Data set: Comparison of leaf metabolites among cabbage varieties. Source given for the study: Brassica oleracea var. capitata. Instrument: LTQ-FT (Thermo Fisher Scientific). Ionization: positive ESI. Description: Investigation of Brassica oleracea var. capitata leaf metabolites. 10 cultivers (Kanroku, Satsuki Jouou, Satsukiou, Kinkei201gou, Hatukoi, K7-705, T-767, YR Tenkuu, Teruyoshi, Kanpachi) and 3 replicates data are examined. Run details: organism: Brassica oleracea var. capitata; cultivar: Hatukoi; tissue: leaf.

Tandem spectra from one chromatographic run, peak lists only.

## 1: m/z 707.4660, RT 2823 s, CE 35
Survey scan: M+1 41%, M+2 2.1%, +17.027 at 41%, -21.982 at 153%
{"msms": {"383.381": 3,"447.385": 2,"451.074": 4,"463.371": 3,"469.202": 3,"507.607": 3,"521.304": 11,"536.791": 3,"539.601": 3,"573.646": 7,"595.408": 100,"609.582": 8,"613.546": 11,"638.295": 2,"675.513": 4,"689.364": 5,"690.169": 3}}

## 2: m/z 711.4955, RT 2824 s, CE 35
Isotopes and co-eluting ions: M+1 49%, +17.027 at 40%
{"msms": {"319.175": 3,"327.161": 6,"338.387": 3,"357.229": 5,"383.183": 3,"417.447": 6,"469.258": 2,"472.993": 4,"475.695": 2,"479.229": 2,"489.297": 7,"598.246": 6,"599.604": 100,"613.418": 8,"693.344": 9}}

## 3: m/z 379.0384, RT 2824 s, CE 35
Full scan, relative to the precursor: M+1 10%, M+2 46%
{"msms": {"309.972": 32,"310.970": 100}}

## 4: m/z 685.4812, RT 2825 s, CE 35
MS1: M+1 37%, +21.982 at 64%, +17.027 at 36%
{"msms": {"322.773": 20,"331.267": 11,"349.651": 15,"356.183": 11,"373.079": 36,"401.963": 9,"405.126": 39,"442.961": 24,"447.294": 39,"485.240": 19,"499.143": 16,"517.485": 22,"524.527": 39,"548.571": 29,"559.300": 36,"569.357": 66,"573.393": 100,"604.220": 28,"605.371": 8,"635.162": 31,"639.480": 20,"643.009": 23,"653.286": 37,"667.181": 48,"668.322": 14,"669.084": 23}}

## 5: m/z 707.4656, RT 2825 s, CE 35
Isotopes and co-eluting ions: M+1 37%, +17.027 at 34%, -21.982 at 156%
{"msms": {"352.180": 3,"447.730": 3,"497.854": 4,"521.416": 4,"539.629": 3,"559.417": 2,"577.591": 2,"595.429": 100,"609.362": 2,"613.832": 3}}

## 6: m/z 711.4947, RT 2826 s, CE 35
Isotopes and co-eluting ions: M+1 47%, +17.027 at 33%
{"msms": {"599.442": 100,"693.390": 4}}

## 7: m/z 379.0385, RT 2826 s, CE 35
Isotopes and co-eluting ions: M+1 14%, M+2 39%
{"msms": {"310.012": 31,"310.988": 100}}

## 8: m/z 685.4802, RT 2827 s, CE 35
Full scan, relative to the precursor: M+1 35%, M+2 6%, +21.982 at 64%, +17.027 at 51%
{"msms": {"275.205": 11,"278.909": 21,"313.302": 6,"347.411": 10,"383.305": 8,"426.508": 23,"459.703": 13,"473.547": 7,"486.899": 12,"514.705": 6,"543.480": 31,"555.411": 17,"573.494": 100,"587.883": 23,"593.084": 14,"605.256": 5,"606.324": 6,"610.447": 14,"625.215": 7,"625.949": 6,"644.165": 21,"649.446": 9,"667.584": 21,"669.894": 6}}

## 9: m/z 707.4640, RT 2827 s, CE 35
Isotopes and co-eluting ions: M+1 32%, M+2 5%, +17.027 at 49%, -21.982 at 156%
{"msms": {"379.222": 3,"467.160": 3,"469.216": 3,"508.445": 2,"521.451": 3,"573.402": 4,"577.514": 3,"591.278": 2,"595.408": 100,"609.454": 2,"613.615": 4,"689.568": 4}}

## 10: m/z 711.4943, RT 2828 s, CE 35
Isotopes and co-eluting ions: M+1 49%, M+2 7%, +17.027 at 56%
{"msms": {"429.769": 2,"455.301": 3,"469.575": 2,"481.309": 2,"507.410": 2,"553.434": 2,"581.227": 3,"598.438": 8,"599.451": 100,"613.551": 5,"631.578": 2,"638.227": 4,"693.368": 5}}

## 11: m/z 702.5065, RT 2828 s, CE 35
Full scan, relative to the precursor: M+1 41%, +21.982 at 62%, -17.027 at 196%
{"msms": {"265.106": 6,"347.234": 46,"364.120": 10,"390.064": 13,"515.370": 9,"517.405": 6,"520.203": 9,"575.858": 11,"594.281": 22,"604.042": 26,"604.902": 11,"614.544": 28,"615.239": 5,"623.161": 34,"665.450": 7,"669.787": 22,"670.439": 14,"683.965": 9,"685.008": 100}}

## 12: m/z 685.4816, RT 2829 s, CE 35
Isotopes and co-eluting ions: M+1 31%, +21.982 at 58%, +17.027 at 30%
{"msms": {"269.983": 5,"294.935": 10,"311.290": 7,"331.300": 48,"334.248": 51,"341.865": 7,"367.267": 10,"373.047": 30,"389.079": 8,"391.919": 30,"402.345": 9,"405.033": 13,"430.217": 16,"445.413": 64,"503.084": 14,"571.230": 17,"573.340": 100,"575.388": 17,"587.404": 55,"597.384": 24,"605.444": 40,"625.217": 6,"626.383": 6,"629.287": 18,"653.413": 19,"667.027": 18,"667.690": 43,"668.364": 13}}

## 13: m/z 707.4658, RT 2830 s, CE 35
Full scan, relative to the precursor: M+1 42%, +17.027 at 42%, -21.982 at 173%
{"msms": {"394.796": 2,"409.064": 2,"410.328": 2,"419.512": 3,"423.220": 3,"447.394": 3,"493.555": 3,"520.839": 2,"539.721": 6,"559.485": 3,"573.610": 7,"577.812": 2,"595.467": 100,"609.763": 7,"613.489": 9,"663.477": 3,"689.545": 6,"690.667": 2}}

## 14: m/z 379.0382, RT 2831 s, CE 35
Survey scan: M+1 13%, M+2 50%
{"msms": {"309.999": 33,"310.957": 100}}

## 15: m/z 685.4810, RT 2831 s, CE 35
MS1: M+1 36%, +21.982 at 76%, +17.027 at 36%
{"msms": {"202.177": 49,"259.130": 21,"299.323": 18,"361.284": 14,"403.495": 18,"409.132": 13,"448.279": 24,"556.529": 10,"559.223": 35,"573.277": 100,"583.498": 20,"587.837": 17,"591.797": 8,"605.693": 23,"625.219": 21,"627.328": 67,"633.154": 27,"639.646": 19,"649.177": 16,"653.222": 55,"666.828": 46,"667.553": 13,"668.347": 58,"670.426": 25}}

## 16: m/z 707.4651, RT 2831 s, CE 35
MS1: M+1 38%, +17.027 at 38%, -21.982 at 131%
{"msms": {"451.374": 4,"503.442": 2,"521.434": 5,"577.410": 3,"595.513": 100,"609.439": 4,"613.538": 4,"689.475": 3}}

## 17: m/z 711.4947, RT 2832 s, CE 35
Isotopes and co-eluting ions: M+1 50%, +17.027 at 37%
{"msms": {"329.378": 3,"473.029": 2,"495.433": 3,"577.710": 3,"581.281": 7,"584.479": 3,"598.956": 16,"599.622": 100,"613.343": 6,"617.786": 3,"637.740": 7,"693.478": 13}}

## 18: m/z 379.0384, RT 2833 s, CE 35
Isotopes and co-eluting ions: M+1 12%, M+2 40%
{"msms": {"309.981": 29,"310.944": 100}}

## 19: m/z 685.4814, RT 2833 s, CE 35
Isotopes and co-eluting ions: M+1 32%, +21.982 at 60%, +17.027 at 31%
{"msms": {"313.160": 5,"317.011": 5,"333.225": 71,"335.113": 24,"349.366": 5,"365.369": 11,"367.285": 6,"403.341": 13,"407.330": 14,"421.286": 18,"467.484": 17,"472.397": 14,"487.564": 32,"492.408": 6,"504.150": 5,"504.888": 26,"517.689": 18,"523.527": 6,"534.576": 13,"573.326": 100,"605.568": 23,"607.371": 38,"625.245": 9,"626.581": 20,"645.124": 12,"653.383": 17,"667.551": 39,"669.069": 22}}

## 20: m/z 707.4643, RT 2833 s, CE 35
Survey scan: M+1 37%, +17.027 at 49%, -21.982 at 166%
{"msms": {"503.581": 3,"573.492": 3,"595.470": 100,"613.554": 4}}

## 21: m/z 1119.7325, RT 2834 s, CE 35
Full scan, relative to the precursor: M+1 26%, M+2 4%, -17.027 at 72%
{"msms": {"446.732": 8,"588.496": 12,"653.783": 11,"693.586": 9,"722.401": 15,"748.682": 8,"768.541": 9,"811.363": 10,"817.404": 10,"828.525": 13,"834.441": 15,"836.363": 10,"877.555": 19,"878.736": 18,"895.350": 20,"910.012": 25,"910.791": 14,"917.339": 9,"929.203": 14,"930.686": 20,"942.831": 14,"948.847": 14,"958.493": 12,"962.695": 13,"963.899": 13,"987.335": 15,"993.928": 12,"1005.640": 11,"1008.640": 41,"1009.678": 10,"1021.693": 8,"1023.519": 12,"1075.615": 52,"1076.573": 14,"1089.554": 26,"1091.686": 100}}

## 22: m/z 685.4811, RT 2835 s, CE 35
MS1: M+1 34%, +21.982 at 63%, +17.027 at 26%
{"msms": {"225.207": 14,"326.230": 20,"429.106": 28,"473.175": 6,"524.387": 15,"564.202": 11,"569.542": 5,"573.402": 100,"585.303": 24,"587.693": 22,"593.263": 48,"605.416": 8,"621.235": 76,"626.378": 76,"640.612": 7,"642.728": 15,"653.161": 29,"654.045": 17,"664.721": 17,"665.782": 12,"666.410": 9,"667.394": 78,"669.152": 13}}

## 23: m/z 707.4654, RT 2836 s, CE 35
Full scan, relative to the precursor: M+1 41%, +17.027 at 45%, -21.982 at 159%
{"msms": {"447.395": 2,"453.347": 2,"469.224": 2,"521.374": 2,"573.425": 4,"595.563": 100,"613.551": 4,"689.610": 5}}

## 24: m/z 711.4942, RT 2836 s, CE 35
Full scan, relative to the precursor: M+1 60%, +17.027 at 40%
{"msms": {"317.314": 3,"347.401": 2,"383.277": 5,"433.506": 4,"489.463": 10,"515.346": 5,"517.599": 4,"523.467": 3,"581.358": 6,"584.239": 4,"597.675": 3,"598.813": 19,"599.523": 100,"612.424": 3,"618.422": 5,"622.806": 3,"626.559": 2,"636.785": 2,"655.307": 3,"684.338": 6,"693.017": 17}}

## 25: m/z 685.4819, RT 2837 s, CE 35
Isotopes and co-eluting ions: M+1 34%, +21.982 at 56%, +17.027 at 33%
{"msms": {"307.341": 26,"313.132": 12,"317.186": 23,"329.163": 15,"347.141": 100,"357.045": 40,"365.246": 22,"375.946": 31,"397.694": 18,"401.471": 23,"407.995": 16,"443.134": 11,"445.808": 35,"473.325": 50,"476.317": 39,"495.148": 21,"517.289": 29,"573.416": 71,"587.599": 24,"591.576": 23,"592.903": 49,"605.532": 69,"625.330": 58,"626.278": 13,"628.586": 18,"635.250": 22,"641.742": 15,"644.179": 34,"653.381": 41,"666.779": 15,"668.281": 15}}

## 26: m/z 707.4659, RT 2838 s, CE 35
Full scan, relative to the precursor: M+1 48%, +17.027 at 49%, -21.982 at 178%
{"msms": {"335.328": 2,"451.437": 4,"521.332": 2,"539.503": 4,"559.513": 4,"595.388": 100,"609.471": 5,"613.582": 12}}

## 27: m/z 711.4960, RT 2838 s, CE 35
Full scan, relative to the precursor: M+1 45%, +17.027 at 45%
{"msms": {"209.070": 3,"289.096": 4,"359.315": 4,"403.352": 3,"411.814": 4,"497.338": 6,"591.603": 3,"594.362": 5,"599.448": 100,"613.557": 2,"627.588": 2,"640.706": 3,"651.840": 4,"691.625": 4,"692.828": 7,"693.497": 5}}

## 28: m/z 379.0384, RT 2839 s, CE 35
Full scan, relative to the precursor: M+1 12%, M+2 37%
{"msms": {"309.955": 32,"310.955": 100}}

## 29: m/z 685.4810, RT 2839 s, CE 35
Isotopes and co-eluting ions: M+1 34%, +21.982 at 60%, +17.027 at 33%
{"msms": {"276.753": 14,"313.115": 14,"331.088": 52,"341.167": 19,"347.386": 17,"349.101": 20,"373.373": 17,"381.461": 21,"425.221": 61,"547.066": 32,"558.628": 7,"571.259": 18,"573.412": 84,"587.616": 8,"597.328": 41,"625.198": 47,"626.503": 43,"627.284": 40,"639.103": 7,"656.881": 15,"665.902": 64,"667.364": 100,"668.588": 17,"669.347": 44}}

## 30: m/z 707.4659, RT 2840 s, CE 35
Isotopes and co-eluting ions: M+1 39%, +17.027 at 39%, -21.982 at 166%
{"msms": {"577.515": 3,"595.446": 100,"613.654": 3,"689.486": 3}}

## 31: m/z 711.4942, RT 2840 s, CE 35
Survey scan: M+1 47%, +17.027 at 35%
{"msms": {"581.619": 3,"599.421": 100,"693.726": 3}}

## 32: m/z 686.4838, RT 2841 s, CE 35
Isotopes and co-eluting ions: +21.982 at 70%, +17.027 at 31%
{"msms": {"257.304": 15,"273.322": 8,"274.149": 4,"331.144": 13,"365.266": 3,"374.323": 10,"406.988": 10,"425.231": 3,"428.443": 8,"429.845": 12,"432.087": 16,"448.545": 10,"455.315": 4,"474.961": 6,"487.376": 6,"506.013": 9,"513.620": 5,"524.549": 12,"574.365": 40,"591.681": 5,"592.930": 4,"594.330": 33,"602.369": 5,"626.108": 100,"654.816": 6,"657.889": 21,"668.536": 17}}

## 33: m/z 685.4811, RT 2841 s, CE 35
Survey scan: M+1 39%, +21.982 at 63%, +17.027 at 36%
{"msms": {"293.295": 11,"331.229": 30,"396.368": 13,"399.209": 33,"425.490": 100,"474.108": 25,"476.077": 15,"502.878": 46,"512.324": 27,"513.499": 23,"526.575": 11,"549.966": 17,"573.447": 58,"587.777": 20,"599.430": 29,"605.713": 11,"610.298": 14,"619.135": 47,"626.242": 54,"635.604": 6,"641.481": 73,"653.374": 55,"655.372": 38,"666.711": 12,"667.523": 25}}

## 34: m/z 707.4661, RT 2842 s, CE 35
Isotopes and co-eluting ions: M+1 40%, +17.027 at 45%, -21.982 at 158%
{"msms": {"429.524": 2,"487.827": 2,"521.415": 7,"539.608": 2,"573.383": 6,"593.385": 2,"594.627": 4,"595.564": 100,"609.439": 3,"613.552": 9}}

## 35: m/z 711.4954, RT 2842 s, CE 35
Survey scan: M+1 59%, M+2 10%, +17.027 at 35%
{"msms": {"309.113": 3,"317.302": 4,"339.105": 5,"341.810": 4,"415.390": 6,"449.430": 2,"455.156": 2,"469.362": 7,"501.442": 9,"511.701": 3,"513.426": 5,"514.146": 6,"563.317": 6,"587.746": 2,"597.411": 3,"598.327": 6,"599.567": 100,"608.141": 5,"613.426": 7,"631.326": 2,"675.778": 5,"693.565": 3}}

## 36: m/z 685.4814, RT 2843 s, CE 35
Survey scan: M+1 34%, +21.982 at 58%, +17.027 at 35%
{"msms": {"348.309": 39,"443.387": 38,"478.111": 49,"490.972": 10,"509.441": 12,"524.211": 100,"573.393": 64,"576.478": 12,"579.805": 64,"587.339": 37,"611.258": 23,"626.388": 21,"627.457": 34,"628.110": 15,"653.537": 24,"657.290": 20,"667.293": 38,"668.002": 32,"669.083": 13}}

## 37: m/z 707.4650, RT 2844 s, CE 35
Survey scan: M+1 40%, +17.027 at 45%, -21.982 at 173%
{"msms": {"521.473": 4,"573.418": 3,"577.238": 2,"595.516": 100,"613.567": 4}}

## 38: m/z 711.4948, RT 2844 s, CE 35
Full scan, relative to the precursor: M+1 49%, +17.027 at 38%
{"msms": {"581.617": 2,"599.529": 100,"693.419": 4}}

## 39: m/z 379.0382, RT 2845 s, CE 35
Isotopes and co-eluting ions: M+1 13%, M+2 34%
{"msms": {"309.979": 32,"311.021": 100}}

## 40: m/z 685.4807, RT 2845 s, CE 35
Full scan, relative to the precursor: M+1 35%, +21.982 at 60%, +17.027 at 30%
{"msms": {"317.390": 33,"373.179": 21,"394.120": 9,"439.368": 6,"486.350": 32,"487.958": 16,"497.337": 21,"523.059": 12,"526.518": 29,"559.170": 14,"573.020": 32,"573.625": 58,"587.508": 50,"591.368": 24,"598.514": 22,"599.509": 91,"605.729": 7,"625.458": 78,"627.534": 9,"628.449": 14,"642.605": 9,"643.425": 32,"667.520": 100,"668.371": 16}}
